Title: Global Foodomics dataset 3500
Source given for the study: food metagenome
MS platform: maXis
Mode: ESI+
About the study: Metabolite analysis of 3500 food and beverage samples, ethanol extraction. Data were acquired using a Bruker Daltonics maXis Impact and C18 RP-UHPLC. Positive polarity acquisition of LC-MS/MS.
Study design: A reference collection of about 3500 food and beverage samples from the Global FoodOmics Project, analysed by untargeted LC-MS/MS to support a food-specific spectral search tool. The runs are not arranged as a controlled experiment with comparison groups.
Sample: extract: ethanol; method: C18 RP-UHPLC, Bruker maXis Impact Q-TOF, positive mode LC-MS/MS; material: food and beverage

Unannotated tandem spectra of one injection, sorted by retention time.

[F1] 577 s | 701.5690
m/z,intensidad
109.1005,6
149.1290,9
155.0121,8
263.2331,8
265.2496,10
339.2871,7
397.3318,15
401.3529,8
600.5075,28
601.5183,34
602.5226,20
603.5346,11
699.4747,7
701.5735,100

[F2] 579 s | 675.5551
m/z,intensidad
123.1154,6
239.2358,5
313.2714,8
337.2724,5
397.3295,14
411.3489,4
419.3200,6
565.5176,5
566.5272,4
575.5043,46
576.5047,14
577.5125,5
673.5574,5
675.5527,100

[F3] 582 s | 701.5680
m/z,intensidad
155.0092,7
265.2481,9
337.2729,9
338.2782,8
339.2863,6
384.3251,6
397.3322,10
600.5088,27
601.5195,57
602.5255,23
603.5295,12
605.5570,8
699.5539,5
701.5708,100

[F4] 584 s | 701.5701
m/z,intensidad
95.0840,6
155.0076,6
263.2382,6
337.2776,12
360.3217,6
361.3297,6
397.3304,12
563.4984,6
600.5057,28
601.5209,56
602.5323,17
603.5252,7
605.5493,9
701.5739,100

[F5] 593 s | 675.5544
m/z,intensidad
151.1456,6
155.0096,5
239.2350,6
313.2722,7
337.2693,4
383.3106,6
397.3317,7
419.3099,7
537.4839,5
565.5148,5
575.5052,48
576.5056,17
673.5062,4
675.5539,100

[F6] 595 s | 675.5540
m/z,intensidad
123.1132,4
155.0100,5
263.2322,8
313.2734,6
384.3205,4
397.3329,12
411.3503,6
419.3091,9
537.4858,5
538.4885,6
575.5020,60
576.5080,29
577.5162,10
675.5540,100

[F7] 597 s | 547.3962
m/z,intensidad
235.1284,6
291.1522,7
313.2698,4
545.3975,6
547.3978,100

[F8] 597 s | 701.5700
m/z,intensidad
263.2410,7
265.2495,8
419.3092,5
563.5115,8
591.5497,6
600.5085,21
601.5192,46
602.5190,19
603.5305,10
605.5472,7
698.4455,14
698.9525,8
699.4600,8
701.5692,100

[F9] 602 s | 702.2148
m/z,intensidad
223.0632,39
225.0400,16
281.0511,13
285.0085,28
299.0617,51
341.0170,10
355.0699,100
356.0695,36
357.0664,13
359.0288,40
360.0266,16
371.1001,23
429.0876,19
601.5187,10

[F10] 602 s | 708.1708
m/z,intensidad
223.0610,5
285.0100,4
286.0078,4
299.0546,7
300.0611,8
301.0596,8
355.0700,7
356.0726,9
357.0672,18
358.0729,8
359.0283,5
361.0240,6
432.0846,6
708.1693,100

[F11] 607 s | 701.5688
m/z,intensidad
109.0992,5
123.1152,4
365.0913,4
397.3354,8
419.3098,5
563.5005,9
600.5045,17
601.5209,29
602.5195,13
603.5337,6
605.5496,7
613.5141,4
698.4597,6
701.5709,100

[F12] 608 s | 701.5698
m/z,intensidad
137.1339,5
247.2442,7
365.1119,9
397.3302,13
409.3289,9
419.3137,11
563.5145,7
600.5065,19
601.5173,44
602.5234,18
603.5296,12
613.5253,6
698.9517,6
701.5701,100

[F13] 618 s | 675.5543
m/z,intensidad
109.0986,6
239.2376,6
313.2730,8
383.3184,8
397.3309,11
398.3297,8
419.3118,5
537.4961,5
574.4901,6
575.5044,50
576.5130,22
577.5104,6
673.5030,5
675.5541,100

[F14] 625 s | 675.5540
m/z,intensidad
109.0995,6
239.2391,6
263.2374,5
313.2737,5
365.1056,4
397.3301,18
405.2912,4
537.4897,6
565.5211,5
575.5009,42
576.5179,11
577.5208,19
578.5242,5
675.5530,100

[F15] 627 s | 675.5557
m/z,intensidad
109.0970,9
155.0112,6
263.2332,6
284.8135,6
369.3023,5
397.3334,10
419.3120,9
433.3323,9
565.5218,8
575.5048,46
576.5035,17
577.5212,17
673.4462,6
675.5542,100

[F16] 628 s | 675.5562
m/z,intensidad
95.0849,4
239.2365,4
263.2398,4
313.2786,4
369.2966,4
397.3291,16
411.3486,5
565.5217,5
575.5016,34
576.5065,14
577.5143,16
578.5197,7
587.5021,6
675.5550,100

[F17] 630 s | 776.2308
m/z,intensidad
184.0720,24
223.0632,42
225.0439,14
281.0509,12
285.0086,28
299.0615,49
341.0181,13
355.0695,100
356.0696,37
357.0668,22
359.0273,40
371.1001,34
372.1012,13
429.0894,24

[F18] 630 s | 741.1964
m/z,intensidad
149.0422,32
167.0535,26
239.0929,33
281.0498,29
299.0609,100
300.0602,32
301.0579,12
344.9751,19
355.0683,19
359.0267,59
360.0282,20
415.0364,22
417.0319,12
603.5355,18

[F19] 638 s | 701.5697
m/z,intensidad
109.1000,6
265.2544,6
365.1064,6
397.3315,7
419.3109,5
578.5228,8
591.5316,5
600.5052,10
601.5123,16
602.5262,6
603.5347,23
605.5587,4
698.4830,5
701.5696,100

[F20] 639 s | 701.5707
m/z,intensidad
265.2509,6
339.2897,7
365.1025,6
397.3330,12
578.5240,5
591.5383,6
600.5042,9
601.5186,13
602.5280,8
603.5358,30
604.5324,10
605.5430,5
698.4750,5
701.5717,100

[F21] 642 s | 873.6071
m/z,intensidad
195.0887,5
447.2909,5
505.3408,6
563.3787,4
577.5181,6
701.5750,20
702.5760,23
870.7252,4
871.7351,4
873.5999,100

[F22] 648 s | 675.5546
m/z,intensidad
239.2343,4
369.2982,3
383.3166,5
397.3282,8
411.3485,3
433.3317,3
565.5187,7
575.5049,8
576.5110,4
577.5206,19
578.5243,10
579.5334,3
587.4962,4
675.5532,100

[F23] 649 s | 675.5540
m/z,intensidad
265.2467,4
369.3004,4
383.3181,8
384.3167,4
397.3336,8
412.3536,5
565.5195,4
566.5273,6
575.5045,12
576.5122,4
577.5206,26
578.5221,11
587.5022,9
675.5534,100

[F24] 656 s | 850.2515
m/z,intensidad
223.0636,23
281.0516,11
285.0090,18
297.0823,9
299.0609,32
355.0697,100
356.0703,31
357.0672,17
359.0281,33
360.0288,11
371.1003,31
372.1024,15
429.0892,23
445.1222,9

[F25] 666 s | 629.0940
m/z,intensidad
467.3176,4
629.0944,100

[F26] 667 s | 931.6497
m/z,intensidad
175.1292,3
186.1236,3
563.3770,4
679.4575,4
701.5622,3
702.5832,4
931.6429,100

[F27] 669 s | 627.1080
m/z,intensidad
371.2420,32
505.3411,31
563.3693,33
624.0385,100

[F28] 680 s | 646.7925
m/z,intensidad
186.1239,47
264.2690,49
380.2431,43
409.2664,93
438.2906,100
447.2859,44
505.3376,56
621.4167,53
632.4182,40

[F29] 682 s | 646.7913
m/z,intensidad
264.2693,74
273.1895,58
409.2638,62
447.3020,82
467.3105,100
496.3239,99
563.3675,62
621.4084,84

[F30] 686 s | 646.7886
m/z,intensidad
645.4352,56
645.6726,100
645.9235,63
646.1882,59
